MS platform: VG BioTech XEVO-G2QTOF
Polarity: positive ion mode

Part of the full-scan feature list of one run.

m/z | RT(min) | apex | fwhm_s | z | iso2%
189.040 | 1.14 | 4.1e2 | 3 | - | -
119.026 | 1.15 | 4.9e2 | 1 | - | -
233.059 | 1.15 | 4.1e2 | 1 | - | -
286.927 | 1.15 | 3.0e2 | 1 | - | -
277.972 | 1.16 | 3.8e2 | 2 | - | -
235.095 | 1.17 | 3.5e2 | 1 | - | -
119.029 | 1.17 | 6.0e2 | 2 | - | -
113.025 | 1.17 | 5.4e2 | 3 | - | -
157.014 | 1.17 | 5.3e2 | 2 | - | -
128.955 | 1.18 | 3.3e2 | 1 | - | -
229.951 | 1.18 | 3.4e2 | 2 | - | -
309.093 | 1.18 | 3.5e2 | 0 | - | -
124.039 | 1.19 | 3.3e2 | 1 | - | -
263.091 | 1.19 | 7.7e2 | 1 | - | -
157.010 | 1.19 | 4.6e2 | 1 | - | -
162.020 | 1.19 | 3.3e2 | 2 | - | -
309.089 | 1.20 | 3.4e2 | 1 | - | -
113.023 | 1.20 | 7.8e2 | 4 | - | -
229.949 | 1.21 | 6.9e2 | 2 | - | -
263.081 | 1.21 | 4.3e2 | 1 | - | -
147.028 | 1.21 | 3.1e2 | 1 | - | -
157.015 | 1.21 | 4.1e2 | 1 | - | -
119.028 | 1.21 | 5.6e2 | 1 | - | -
173.139 | 1.22 | 2.9e2 | 1 | - | -
113.963 | 1.23 | 4.0e2 | 1 | - | -
157.012 | 1.23 | 4.2e2 | 3 | - | -
196.047 | 1.24 | 3.3e2 | 1 | - | -
213.062 | 1.24 | 4.2e2 | 1 | - | -
162.021 | 1.25 | 3.2e2 | 4 | - | -
141.020 | 1.25 | 4.8e2 | 1 | - | -
124.039 | 1.26 | 4.6e2 | 3 | - | -
141.016 | 1.26 | 4.2e2 | 1 | - | -
263.089 | 1.26 | 4.6e2 | 1 | - | -
214.052 | 1.26 | 3.8e2 | 2 | - | -
177.040 | 1.27 | 3.5e2 | 1 | - | -
263.086 | 1.27 | 5.3e2 | 0 | - | -
213.058 | 1.27 | 5.1e2 | 1 | - | -
179.044 | 1.27 | 3.4e2 | 1 | - | -
130.083 | 1.28 | 3.6e2 | 1 | - | -
213.065 | 1.28 | 3.8e2 | 1 | - | -
128.951 | 1.28 | 4.3e2 | 2 | - | -
173.141 | 1.28 | 3.8e2 | 1 | - | -
130.088 | 1.29 | 5.0e2 | 2 | - | -
135.945 | 1.29 | 3.5e2 | 2 | - | -
233.061 | 1.29 | 3.1e2 | 2 | - | -
133.032 | 1.29 | 3.5e2 | 5 | - | -
213.058 | 1.29 | 3.8e2 | 1 | - | -
213.062 | 1.30 | 4.7e2 | 1 | - | -
130.964 | 1.30 | 3.0e2 | 1 | - | -
175.022 | 1.31 | 4.3e2 | 1 | - | -
182.033 | 1.31 | 3.0e2 | 1 | - | -
263.087 | 1.31 | 5.7e2 | 2 | - | -
186.956 | 1.31 | 3.2e2 | 2 | - | -
196.048 | 1.32 | 2.9e2 | 1 | - | -
128.951 | 1.32 | 3.7e2 | 2 | - | -
130.050 | 1.33 | 4.6e2 | 1 | - | -
150.056 | 1.33 | 3.7e2 | 1 | - | -
196.063 | 1.33 | 3.9e2 | 1 | - | -
173.140 | 1.33 | 3.1e2 | 2 | - | -
162.024 | 1.33 | 4.2e2 | 1 | - | -
163.940 | 1.34 | 3.0e2 | 1 | - | -
233.062 | 1.34 | 3.7e2 | 1 | - | -
212.061 | 1.34 | 4.4e2 | 1 | - | -
124.040 | 1.34 | 3.4e2 | 1 | - | -
135.945 | 1.35 | 4.3e2 | 4 | - | -
131.034 | 1.35 | 3.3e2 | 1 | - | -
175.027 | 1.35 | 3.2e2 | 1 | - | -
196.065 | 1.35 | 3.1e2 | 1 | - | -
179.050 | 1.36 | 6.5e2 | 0 | - | -
130.052 | 1.36 | 3.8e2 | 1 | - | -
130.965 | 1.36 | 3.0e2 | 4 | - | -
309.095 | 1.36 | 3.9e2 | 1 | - | -
182.036 | 1.36 | 3.2e2 | 1 | - | -
150.059 | 1.36 | 4.7e2 | 1 | - | -
263.087 | 1.36 | 3.9e2 | 2 | - | -
233.058 | 1.37 | 3.7e2 | 2 | - | -
196.048 | 1.37 | 4.0e2 | 1 | - | -
131.034 | 1.37 | 3.4e2 | 2 | - | -
128.950 | 1.38 | 4.1e2 | 1 | - | -
130.050 | 1.38 | 4.3e2 | 4 | - | -
130.088 | 1.38 | 4.5e2 | 1 | - | -
135.945 | 1.39 | 4.0e2 | 2 | - | -
196.045 | 1.39 | 3.4e2 | 1 | - | -
113.963 | 1.39 | 4.8e2 | 1 | - | -
159.968 | 1.39 | 3.1e2 | 1 | - | -
162.022 | 1.40 | 5.7e2 | 3 | - | -
133.033 | 1.40 | 3.8e2 | 2 | - | -
118.032 | 1.40 | 4.8e2 | 2 | - | -
175.024 | 1.40 | 3.6e2 | 1 | - | -
196.058 | 1.40 | 3.0e2 | 1 | - | -
150.057 | 1.41 | 3.5e2 | 1 | - | -
263.087 | 1.41 | 4.1e2 | 1 | - | -
196.062 | 1.41 | 3.5e2 | 1 | - | -
150.059 | 1.41 | 5.0e2 | 2 | - | -
196.048 | 1.41 | 3.9e2 | 1 | - | -
124.039 | 1.42 | 3.9e2 | 3 | - | -
196.043 | 1.42 | 3.3e2 | 1 | - | -
182.027 | 1.43 | 4.8e2 | 1 | - | -
182.030 | 1.44 | 7.2e2 | 1 | - | -
163.941 | 1.44 | 3.6e2 | 1 | - | -
150.059 | 1.44 | 6.2e2 | 1 | - | -
129.018 | 1.44 | 3.2e2 | 1 | - | -
186.959 | 1.45 | 3.3e2 | 3 | - | -
303.137 | 1.45 | 3.5e2 | 1 | - | -
133.031 | 1.45 | 5.9e2 | 2 | 1 | 10
175.025 | 1.46 | 3.7e2 | 1 | - | -
150.056 | 1.47 | 4.8e2 | 1 | - | -
348.073 | 1.47 | 3.2e2 | 1 | - | -
133.033 | 1.47 | 5.6e2 | 2 | - | -
159.968 | 1.47 | 3.1e2 | 1 | - | -
233.063 | 1.47 | 5.6e2 | 1 | - | -
169.039 | 1.47 | 3.0e2 | 1 | 1 | -
169.035 | 1.48 | 5.0e2 | 1 | - | -
186.955 | 1.48 | 4.1e2 | 1 | - | -
309.093 | 1.48 | 8.2e2 | 2 | - | -
233.057 | 1.48 | 7.0e2 | 3 | - | -
169.033 | 1.48 | 4.4e2 | 1 | - | -
186.958 | 1.49 | 3.4e2 | 1 | - | -
150.059 | 1.49 | 7.1e2 | 4 | - | -
133.031 | 1.49 | 4.1e2 | 1 | - | -
128.950 | 1.49 | 4.0e2 | 2 | - | -
348.064 | 1.49 | 3.0e2 | 1 | - | -
196.045 | 1.50 | 4.7e2 | 1 | - | -
133.033 | 1.51 | 5.6e2 | 2 | - | -
196.062 | 1.51 | 4.2e2 | 1 | - | -
135.945 | 1.51 | 5.0e2 | 4 | - | -
263.086 | 1.51 | 3.9e2 | 1 | - | -
163.942 | 1.51 | 3.6e2 | 3 | - | -
302.132 | 1.52 | 3.9e2 | 1 | - | -
169.040 | 1.52 | 5.9e2 | 0 | - | -
133.030 | 1.52 | 5.8e2 | 1 | - | -
310.093 | 1.53 | 3.2e2 | 1 | - | -
169.036 | 1.53 | 7.2e2 | 1 | - | -
121.066 | 1.53 | 3.3e2 | 2 | - | -
201.956 | 1.55 | 3.5e2 | 1 | - | -
182.986 | 1.55 | 3.0e2 | 1 | - | -
113.963 | 1.55 | 4.1e2 | 1 | - | -
310.092 | 1.56 | 5.8e2 | 1 | - | -
130.966 | 1.56 | 3.5e2 | 2 | - | -
163.941 | 1.57 | 3.9e2 | 3 | - | -
180.052 | 1.60 | 4.8e2 | 2 | - | -
135.945 | 1.60 | 4.3e2 | 4 | - | -
310.091 | 1.60 | 7.8e2 | 2 | - | -
186.954 | 1.61 | 3.0e2 | 1 | - | -
291.071 | 1.61 | 3.8e2 | 1 | - | -
121.065 | 1.61 | 3.2e2 | 1 | 1 | -
128.950 | 1.61 | 4.4e2 | 1 | - | -
196.051 | 1.61 | 7.2e2 | 1 | - | -
139.003 | 1.61 | 3.1e2 | 1 | - | -
135.948 | 1.62 | 4.4e2 | 1 | - | -
113.964 | 1.62 | 3.6e2 | 3 | - | -
201.958 | 1.62 | 3.4e2 | 1 | - | -
163.938 | 1.62 | 3.0e2 | 1 | - | -
310.085 | 1.62 | 5.2e2 | 1 | 1 | -
123.054 | 1.62 | 3.4e2 | 1 | - | -
163.941 | 1.62 | 3.4e2 | 2 | - | -
228.969 | 1.63 | 6.4e2 | 0 | - | -
310.088 | 1.63 | 6.0e2 | 0 | - | -
165.053 | 1.64 | 3.6e2 | 1 | - | -
158.965 | 1.65 | 5.2e2 | 1 | - | -
233.061 | 1.65 | 8.3e2 | 2 | - | -
309.097 | 1.65 | 4.1e2 | 1 | - | -
285.937 | 1.66 | 3.7e2 | 1 | - | -
286.945 | 1.66 | 3.0e2 | 1 | - | -
256.962 | 1.66 | 6.1e2 | 3 | - | -
213.960 | 1.66 | 3.5e2 | 1 | - | -
205.951 | 1.66 | 7.9e2 | 4 | - | -
361.957 | 1.67 | 3.8e2 | 1 | - | -
141.963 | 1.67 | 3.0e2 | 1 | - | -
304.955 | 1.68 | 3.7e2 | 1 | - | -
401.952 | 1.68 | 3.2e2 | 2 | 1 | -
263.085 | 1.68 | 4.1e2 | 1 | - | -
228.966 | 1.68 | 7.0e2 | 1 | - | -
358.097 | 1.68 | 6.7e2 | 2 | - | -
113.962 | 1.68 | 4.1e2 | 1 | - | -
213.958 | 1.68 | 3.8e2 | 1 | - | -
482.111 | 1.68 | 2.9e2 | 1 | - | -
256.968 | 1.69 | 4.0e2 | 1 | - | -
143.952 | 1.69 | 3.0e2 | 1 | - | -
482.105 | 1.69 | 3.0e2 | 2 | - | -
136.076 | 1.70 | 4.4e2 | 2 | - | -
157.016 | 1.70 | 3.1e2 | 2 | - | -
188.947 | 1.70 | 4.4e2 | 3 | - | -
286.950 | 1.70 | 3.2e2 | 1 | - | -
165.055 | 1.71 | 5.7e2 | 2 | - | -
213.962 | 1.71 | 4.6e2 | 1 | - | -
263.089 | 1.71 | 4.0e2 | 3 | - | -
215.938 | 1.71 | 3.5e2 | 1 | - | -
162.025 | 1.71 | 3.2e2 | 1 | - | -
233.946 | 1.71 | 6.5e2 | 4 | - | -
158.961 | 1.71 | 3.2e2 | 3 | - | -
147.042 | 1.71 | 3.1e2 | 1 | - | -
111.007 | 1.71 | 4.0e2 | 3 | - | -
213.968 | 1.72 | 4.2e2 | 1 | - | -
263.085 | 1.72 | 3.2e2 | 1 | - | -
358.096 | 1.73 | 7.7e2 | 3 | - | -
304.953 | 1.73 | 3.6e2 | 2 | - | -
136.077 | 1.73 | 4.2e2 | 2 | - | -
358.111 | 1.73 | 2.9e2 | 1 | - | -
201.958 | 1.73 | 3.5e2 | 2 | - | -
